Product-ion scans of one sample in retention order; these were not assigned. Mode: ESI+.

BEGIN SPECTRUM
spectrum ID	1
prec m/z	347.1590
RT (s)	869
mz|Abundance %
291.190|89
243.078|100
167.069|86
159.830|68
END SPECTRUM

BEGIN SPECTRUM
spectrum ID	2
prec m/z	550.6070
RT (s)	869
mz|Abundance %
550.611|100
495.253|29
427.825|25
389.169|37
282.285|22
159.067|22
END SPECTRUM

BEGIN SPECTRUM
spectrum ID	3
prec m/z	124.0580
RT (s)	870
mz|Abundance %
109.085|10
108.068|9
108.060|9
107.066|26
97.072|8
84.064|10
84.047|18
83.065|100
83.059|39
78.035|7
66.037|10
END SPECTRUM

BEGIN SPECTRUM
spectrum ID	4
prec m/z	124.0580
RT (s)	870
mz|Abundance %
109.072|7
107.061|56
91.054|9
83.060|100
66.040|8
END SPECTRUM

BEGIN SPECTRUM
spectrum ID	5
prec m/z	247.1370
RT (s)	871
mz|Abundance %
207.028|5
165.113|8
148.089|11
148.084|4
124.089|100
107.065|4
107.059|14
83.062|5
END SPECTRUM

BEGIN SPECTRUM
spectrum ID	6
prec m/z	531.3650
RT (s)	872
mz|Abundance %
495.336|50
451.271|42
413.029|69
317.205|62
295.168|37
289.061|90
288.090|50
247.040|37
193.105|42
137.057|44
64.984|100
END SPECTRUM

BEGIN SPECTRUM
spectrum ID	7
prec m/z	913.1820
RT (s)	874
mz|Abundance %
913.176|100
897.935|7
872.940|5
828.957|5
756.529|11
708.962|6
671.971|6
665.442|6
582.408|13
572.385|6
449.127|5
419.070|8
156.113|5
END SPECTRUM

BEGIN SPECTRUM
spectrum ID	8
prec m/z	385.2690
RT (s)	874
mz|Abundance %
302.181|66
297.132|24
263.216|27
259.138|100
256.153|26
193.088|24
120.092|32
END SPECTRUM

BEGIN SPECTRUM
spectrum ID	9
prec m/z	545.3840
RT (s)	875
mz|Abundance %
545.379|100
487.223|26
473.287|22
366.835|37
363.179|20
END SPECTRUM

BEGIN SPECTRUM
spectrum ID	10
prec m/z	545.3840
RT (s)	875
mz|Abundance %
518.291|80
509.294|80
441.365|80
402.947|100
329.176|72
END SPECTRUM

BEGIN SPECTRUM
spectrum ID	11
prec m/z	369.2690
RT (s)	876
mz|Abundance %
369.267|40
329.107|40
301.136|36
301.105|38
288.166|40
285.118|100
281.182|68
281.165|36
279.099|58
207.127|36
195.074|76
192.117|58
152.071|56
151.076|40
124.048|44
105.065|40
END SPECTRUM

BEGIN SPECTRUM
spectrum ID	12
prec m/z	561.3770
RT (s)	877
mz|Abundance %
561.375|100
473.364|28
461.193|34
453.150|71
428.197|24
390.370|29
385.082|26
359.376|39
255.063|28
END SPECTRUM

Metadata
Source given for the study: cover crops
Study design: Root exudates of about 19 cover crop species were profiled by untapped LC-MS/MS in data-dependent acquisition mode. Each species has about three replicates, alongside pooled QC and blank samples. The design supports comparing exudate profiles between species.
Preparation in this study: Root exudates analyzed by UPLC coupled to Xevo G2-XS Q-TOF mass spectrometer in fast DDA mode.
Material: root exudate
Data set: CoverCrop RootExudates LCMS/MS DDA
Tags: cover crops
Repository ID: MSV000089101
